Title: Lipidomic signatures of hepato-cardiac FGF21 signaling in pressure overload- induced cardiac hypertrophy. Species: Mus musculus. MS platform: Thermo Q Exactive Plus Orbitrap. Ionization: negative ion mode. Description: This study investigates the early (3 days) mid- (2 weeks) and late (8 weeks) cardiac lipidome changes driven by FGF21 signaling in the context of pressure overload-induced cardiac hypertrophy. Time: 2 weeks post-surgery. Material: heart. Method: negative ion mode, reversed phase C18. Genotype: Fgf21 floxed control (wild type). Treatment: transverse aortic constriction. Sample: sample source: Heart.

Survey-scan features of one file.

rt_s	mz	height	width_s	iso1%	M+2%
183	373.0109	1.0e5	16	-	-
183	405.0173	9.7e4	16	-	-
183	487.0206	8.7e4	13	-	-
183	212.9974	8.7e4	7	-	-
183	437.0234	8.7e4	16	-	-
183	245.0042	7.9e4	17	-	-
183	455.0143	7.6e4	13	-	-
183	435.0274	7.6e4	14	-	-
183	230.9882	7.6e4	5	-	-
183	377.0247	6.8e4	13	-	-
183	195.0066	6.8e4	17	-	-
183	284.9970	6.5e4	18	-	-
183	291.0075	1.0e5	19	-	-
183	561.0374	7.0e4	16	-	-
184	395.0153	6.5e4	18	-	-
186	256.9553	7.0e4	46	-	-
189	582.4151	7.0e4	7	33	-
191	492.3467	2.0e5	6	26	-
196	839.4884	9.9e4	6	54	-
196	866.5575	7.1e4	7	54	-
197	494.3624	6.9e4	7	-	-
201	815.4883	1.2e5	6	48	-
201	511.2774	1.0e5	5	28	-
206	425.3070	9.0e4	5	33	-
209	417.8765	9.8e4	44	-	-
209	234.8196	9.1e4	86	-	-
209	866.5558	7.6e4	10	42	-
211	882.5517	1.2e5	16	57	-
212	791.4879	7.6e4	5	60	-
214	624.4254	2.7e5	7	39	12
214	212.9973	6.7e4	10	-	-
214	650.4412	9.9e4	7	44	-
218	767.4880	1.1e5	5	47	-
223	230.9882	7.3e4	6	-	-
225	173.9251	8.5e4	44	-	-
228	867.5199	3.2e5	5	45	15
228	415.2119	1.2e5	6	-	-
229	386.2093	2.9e5	5	-	-
229	405.0172	8.7e4	14	-	-
229	305.0232	7.6e4	14	-	-
229	212.9973	7.2e4	7	-	-
229	387.0268	7.1e4	12	-	-
229	583.0398	7.3e4	9	-	-
229	230.9882	7.2e4	9	-	-
230	511.2773	1.4e5	4	-	-
230	355.0204	1.3e5	12	-	-
230	341.0044	1.1e5	16	-	-
230	419.0330	7.6e4	12	-	-
230	337.0299	7.3e4	13	-	-
231	412.1930	2.4e5	6	-	-
231	526.1701	9.7e4	6	-	-
231	273.0170	8.1e4	17	-	-
231	245.0042	7.4e4	11	-	-
233	855.5037	6.4e4	4	-	-
236	870.5307	1.1e5	8	47	-
241	200.8508	1.7e5	112	-	-
243	882.5516	9.2e4	8	46	-
244	197.8558	9.1e4	109	-	-
244	638.4412	7.0e4	7	-	-
244	793.5037	2.6e5	7	46	17
244	242.9057	7.6e4	97	-	-
246	867.5196	1.8e5	6	62	20
246	843.5193	1.1e5	7	50	-
248	782.4777	8.5e4	7	52	-
248	854.4992	2.8e5	9	50	16
248	866.5567	7.3e4	24	60	-
249	219.8323	1.7e5	70	-	-
249	804.5197	6.7e4	11	-	-
250	819.5199	1.1e5	6	-	-
253	764.4673	7.6e4	7	61	-
254	880.5149	2.1e5	11	-	-
254	300.7845	9.6e4	86	-	-
254	299.7767	6.7e4	102	-	-
261	840.5407	6.5e4	7	49	-
264	881.5200	3.1e5	7	49	17
264	830.4994	2.5e5	10	50	17
265	910.5835	8.7e4	13	51	-
267	869.5355	7.3e4	5	-	-
267	793.5040	6.8e4	6	-	-
268	817.5041	1.6e5	7	43	-
268	212.9974	7.1e4	36	-	-
269	244.8971	1.3e5	110	-	-
269	220.8868	1.2e5	9	-	-
269	222.8839	7.8e4	7	-	-
269	277.8749	1.1e5	67	-	-
269	821.5911	9.1e4	7	63	-
270	1021.4760	9.9e4	6	61	-
272	758.4779	7.5e4	8	45	-
272	183.8551	6.8e4	29	-	-
272	875.5557	9.7e4	9	-	-
272	717.4724	8.2e4	6	-	-
273	808.4935	2.9e5	7	50	14
273	243.8992	1.1e5	109	-	-
273	772.5145	7.8e4	8	-	-
273	856.5140	7.3e4	16	-	-
274	243.9529	1.1e5	97	-	-
274	882.5514	1.0e5	7	49	-
275	227.9066	8.4e4	71	-	-
276	806.4991	7.1e4	14	-	-
277	761.5462	1.4e5	7	-	-
279	652.4570	3.2e5	8	34	-
279	762.5494	6.7e4	7	-	-
280	283.7818	9.9e4	90	-	-
281	217.8777	1.2e5	111	-	-
281	402.8814	1.1e5	64	-	-
282	212.9973	6.7e4	18	-	-
283	446.8044	8.4e4	98	-	-
284	1071.4916	1.1e5	7	-	-
285	844.5145	2.9e5	8	50	-
285	938.5936	1.6e5	7	58	-
285	456.8332	9.6e4	50	-	-
285	257.0052	8.9e4	65	-	-
285	932.4252	8.0e4	7	-	-
286	933.4235	1.3e5	7	67	-
286	403.0215	7.7e4	63	-	-
286	245.0043	7.1e4	44	-	-
286	1072.4932	7.5e4	7	-	-
286	230.9878	7.0e4	4	-	-
286	445.0123	6.7e4	24	-	-
287	359.8462	1.6e5	30	-	-
287	860.5460	1.2e5	7	47	-
287	762.5095	7.3e4	17	-	-
287	301.9559	1.5e5	33	-	-
287	229.8612	1.5e5	50	-	-
287	349.8172	1.1e5	71	-	-
287	183.8551	8.8e4	16	-	-
287	287.0127	6.8e4	16	-	-
288	287.9039	2.7e5	52	-	-
289	898.5621	2.5e5	7	55	20
289	322.7982	9.6e4	29	-	-
289	334.8244	7.0e4	9	-	-
289	218.9880	1.5e5	208	-	-
290	894.5670	8.9e4	8	-	-
291	243.9135	6.5e4	36	-	-
291	834.5304	2.3e5	7	46	-
291	409.3119	1.6e5	7	-	-
293	825.5386	1.1e5	4	-	-
293	884.5285	6.6e4	7	-	-
294	874.5624	1.5e5	8	53	-
294	212.9973	9.1e4	12	-	-
294	971.4604	1.0e5	8	76	-
294	795.5193	9.6e4	6	47	-
294	230.9880	8.0e4	4	-	-
295	743.4882	1.2e5	9	-	-
297	212.9971	9.0e4	3	-	-
297	806.5357	7.1e4	13	-	-
297	358.8483	8.9e4	32	-	-
297	332.9984	8.0e4	100	-	-
299	856.5510	1.9e5	8	60	-
299	216.8455	8.7e4	60	-	-
299	973.4759	8.5e4	7	62	-
301	331.8294	6.5e4	38	-	-
301	209.0035	1.3e5	47	-	-
301	230.9882	8.3e4	8	-	-
301	210.9161	6.3e4	38	-	-
302	221.0037	6.6e4	45	-	-
302	439.0026	6.4e4	9	-	-
303	313.0123	6.4e4	38	-	-
304	341.8579	2.5e5	37	-	-
304	343.8534	9.3e4	37	-	-
304	245.0042	8.6e4	14	-	-
305	240.9904	7.5e4	7	-	-
305	804.4987	1.4e5	7	63	-
305	373.0109	1.3e5	64	-	-
305	212.9973	1.1e5	9	-	-
305	772.4945	1.0e5	7	56	-
305	788.5247	7.5e4	17	-	-
305	914.5927	6.8e4	5	-	-
306	749.5460	2.4e5	7	39	-
306	332.8273	1.9e5	21	-	-
306	230.9882	8.4e4	12	-	-
307	314.8610	1.1e5	18	-	-
307	208.9835	6.7e4	61	-	-
307	289.0119	7.1e4	42	-	-
308	962.5232	8.0e4	11	-	-
308	359.0143	7.1e4	62	-	-
308	513.0191	6.5e4	42	-	-
308	467.0141	6.3e4	15	-	-
309	778.5038	7.4e4	7	-	-
309	806.4986	2.7e5	12	48	-
309	997.4757	1.6e5	12	56	27
309	916.5334	6.7e4	7	-	-
309	244.9170	6.3e4	52	-	-
310	996.4772	1.0e5	11	-	-
310	731.4880	7.4e4	8	-	-
310	748.5141	9.4e4	12	-	-
311	858.5662	1.1e5	11	-	-
312	212.9973	1.0e5	10	-	-
313	908.5827	2.3e5	8	68	32
313	786.5091	8.0e4	8	56	-
314	960.4434	7.5e4	7	-	-
315	269.0056	8.0e4	17	-	-
315	916.5723	7.7e4	5	-	-
315	220.8867	1.0e5	6	-	-
315	377.0249	7.0e4	33	-	-
316	350.9890	6.4e4	22	-	-
316	473.0050	6.4e4	66	-	-
317	230.9881	9.6e4	4	-	-
317	276.9916	8.7e4	101	-	-
317	459.0278	6.3e4	43	-	-
318	340.8600	1.6e5	9	-	-
318	657.0566	7.8e4	80	-	-
318	463.0226	7.2e4	42	-	-
318	479.0337	1.1e5	31	-	-
318	579.0279	9.6e4	86	-	-
318	449.0237	7.8e4	40	-	-
318	547.0583	7.6e4	49	-	-
318	525.0558	7.5e4	62	-	-
318	505.0119	7.4e4	98	-	-
318	445.0318	7.1e4	25	-	-
318	249.0155	7.1e4	92	-	-
318	697.0501	6.5e4	3	-	-
318	477.0377	6.5e4	6	-	-
318	425.0254	6.4e4	3	-	-
319	218.9879	1.6e5	24	-	-
319	943.5522	1.2e5	13	-	-
319	365.0247	9.8e4	35	-	-
319	842.5347	8.5e4	10	-	-
319	248.9990	8.3e4	71	-	-
319	539.0347	8.2e4	22	-	-
319	467.0141	8.0e4	26	-	-
319	393.0000	7.9e4	18	-	-
319	892.5547	7.8e4	4	-	-
319	527.0152	7.8e4	52	-	-
319	227.0128	6.3e4	11	-	-
319	736.4937	2.7e5	8	51	-
319	162.8921	1.8e5	18	-	-
319	828.5191	1.6e5	7	-	-
319	451.0391	1.1e5	8	-	-
319	601.0308	9.4e4	41	-	-
319	569.0243	9.4e4	57	-	-
319	289.0116	8.7e4	18	-	-
319	245.0041	8.6e4	12	-	-
319	367.0205	8.2e4	79	-	-
319	491.0339	8.1e4	15	-	-
319	633.0372	8.0e4	81	-	-
319	303.0075	8.0e4	60	-	-
319	190.8873	7.9e4	41	-	-
319	381.0198	7.7e4	35	-	-
319	573.0374	7.6e4	78	-	-
319	319.0390	7.4e4	16	-	-
319	531.0270	6.8e4	58	-	-
319	695.0339	6.6e4	4	-	-
319	171.0188	6.5e4	22	-	-
319	461.0435	6.4e4	5	-	-
319	603.0477	6.3e4	16	-	-
320	173.9250	1.9e5	12	-	-
320	156.8935	1.3e5	12	-	-
320	187.9772	1.1e5	17	-	-
320	201.9399	1.1e5	16	-	-
320	307.0023	8.6e4	32	-	-
320	537.0180	8.3e4	53	-	-
320	427.0213	7.9e4	54	-	-
320	336.9935	7.6e4	14	-	-
320	729.0565	7.5e4	7	-	-
320	463.0029	7.3e4	25	-	-
320	535.0219	6.5e4	54	-	-
320	631.0214	6.4e4	4	-	-
320	465.0546	6.3e4	22	-	-
321	180.9723	1.1e5	20	-	-
321	814.5174	9.5e4	6	-	-
321	399.0269	9.3e4	28	-	-
321	198.9409	9.0e4	17	-	-
321	597.0554	8.9e4	77	-	-
321	286.9962	8.8e4	56	-	-
321	477.0182	8.5e4	80	-	-
321	230.9871	8.2e4	5	-	-
321	380.9998	7.9e4	20	-	-
321	597.0188	7.2e4	98	-	-
321	161.8928	6.8e4	59	-	-
321	481.0130	6.6e4	16	-	-
321	417.0004	6.6e4	9	-	-
321	297.0167	6.6e4	8	-	-
321	587.0152	6.4e4	28	-	-
321	204.9395	1.4e5	13	-	-
321	401.0057	1.1e5	6	-	-
321	529.0306	1.0e5	88	-	-
321	455.0142	1.0e5	91	-	-
321	301.0119	9.8e4	64	-	-
321	763.5124	9.2e4	4	-	-
321	164.8942	9.0e4	24	-	-
321	204.9886	8.8e4	68	-	-
321	429.0173	8.5e4	15	-	-
321	217.0087	8.4e4	29	-	-
321	928.5114	8.1e4	8	-	-
321	200.9391	8.0e4	8	-	-
321	563.0334	7.0e4	24	-	-
321	471.0087	6.4e4	27	-	-
321	761.0260	6.4e4	6	-	-
321	545.0430	6.4e4	35	-	-
322	864.5327	2.1e5	10	45	38
322	241.0102	2.0e5	42	-	-
322	323.0138	1.7e5	95	-	-
322	159.8926	1.2e5	16	-	-
322	551.0334	8.7e4	45	-	-
322	353.0047	8.6e4	66	-	-
322	661.0317	7.4e4	31	-	-
322	413.0059	7.4e4	25	-	-
322	639.0288	7.3e4	25	-	-
322	637.0325	6.5e4	19	-	-
323	245.0040	1.3e5	6	-	-
323	816.5291	1.2e5	4	-	-
323	268.9857	8.3e4	18	-	-
323	575.0344	8.2e4	6	-	-
323	347.0140	7.2e4	60	-	-
323	199.0014	7.0e4	11	-	-
323	619.0403	7.0e4	6	-	-
323	173.0020	6.6e4	58	-	-
323	790.5034	1.9e5	7	51	-
323	812.5147	1.7e5	9	-	-
323	886.5430	1.0e5	7	-	-
323	908.4231	9.4e4	9	-	-
323	675.0470	7.9e4	74	-	-
323	655.0411	7.1e4	18	-	-
323	543.0098	6.8e4	17	-	-
323	595.0400	6.8e4	29	-	-
324	942.5488	2.0e5	16	-	-
324	852.5767	1.2e5	7	-	-
324	212.9972	1.0e5	8	-	-
324	860.4191	9.8e4	7	-	-
324	255.0261	9.7e4	27	-	-
324	431.0161	9.5e4	21	-	-
324	180.9907	8.1e4	87	-	-
324	637.0498	7.6e4	17	-	-
324	595.0225	7.6e4	8	-	-
324	507.0283	7.5e4	44	-	-
324	224.9950	7.5e4	41	-	-
324	559.0214	7.4e4	40	-	-
324	331.0029	7.0e4	86	-	-
324	431.0327	6.7e4	10	-	-
324	499.0211	6.7e4	39	-	-
324	206.9416	6.6e4	7	-	-
324	283.0212	6.4e4	7	-	-
324	497.0611	6.3e4	9	-	-
325	355.0203	1.9e5	87	-	-
325	185.0021	7.8e4	90	-	-
325	543.0281	7.1e4	35	-	-
325	244.9852	6.9e4	20	-	-
325	635.0537	6.6e4	5	-	-
325	158.8918	6.3e4	25	-	-
325	1022.4923	2.7e5	16	-	-
325	909.4222	2.4e5	7	-	-
325	415.0215	1.5e5	21	-	-
325	891.5503	1.2e5	12	-	-
325	527.0347	1.0e5	40	-	-
325	385.0312	8.1e4	5	-	-
325	421.0120	7.9e4	14	-	-
325	399.0103	7.3e4	25	-	-
325	581.0243	7.2e4	31	-	-
325	597.0371	7.1e4	11	-	-
326	273.0169	1.4e5	110	-	-
326	543.0465	1.2e5	19	-	-
326	533.0423	1.1e5	14	-	-
326	575.0529	9.7e4	38	-	-
326	946.4919	7.2e4	9	-	-
326	555.0086	6.8e4	19	-	-
326	236.9789	6.4e4	49	-	-
326	387.0268	1.3e5	56	-	-
326	202.9929	1.2e5	102	-	-
326	423.0082	9.7e4	95	-	-
326	267.0064	8.7e4	52	-	-
326	541.0311	8.4e4	67	-	-
326	467.0339	7.7e4	101	-	-
326	629.0251	7.1e4	13	-	-
326	687.0469	6.9e4	7	-	-
326	365.0048	6.7e4	51	-	-
327	910.4244	1.2e5	10	-	-
327	194.9878	1.1e5	74	-	-
327	437.0234	1.1e5	44	-	-
327	339.0087	1.1e5	41	-	-
327	212.9970	1.0e5	3	-	-
327	284.9969	9.9e4	9	-	-
327	239.0142	7.4e4	21	-	-
327	621.0380	6.7e4	62	-	-
327	334.9972	6.4e4	6	-	-
328	806.5356	1.4e5	12	51	-
328	230.9881	1.0e5	10	-	-
328	417.0174	8.9e4	61	-	-
328	493.0497	7.9e4	49	-	-
328	171.0188	7.1e4	11	-	-
328	435.0079	6.8e4	46	-	-
328	503.0157	6.5e4	47	-	-
328	401.0425	8.4e4	69	-	-
328	264.9910	7.5e4	93	-	-
328	451.0027	7.1e4	64	-	-
328	407.0153	6.7e4	10	-	-
329	383.0154	1.3e5	46	-	-
329	501.0364	9.3e4	19	-	-
329	909.5510	9.2e4	15	-	-
329	395.0154	7.4e4	62	-	-
329	549.0181	6.5e4	21	-	-
330	291.0074	1.5e5	16	-	-
330	226.9944	1.4e5	76	-	-
330	182.9863	7.7e4	81	-	-
330	563.0336	7.0e4	30	-	-
330	224.9978	6.8e4	100	-	-
330	720.4915	6.7e4	11	-	-
330	343.8533	1.3e5	13	-	-
330	465.0180	1.1e5	80	-	-
330	197.0022	1.1e5	106	-	-
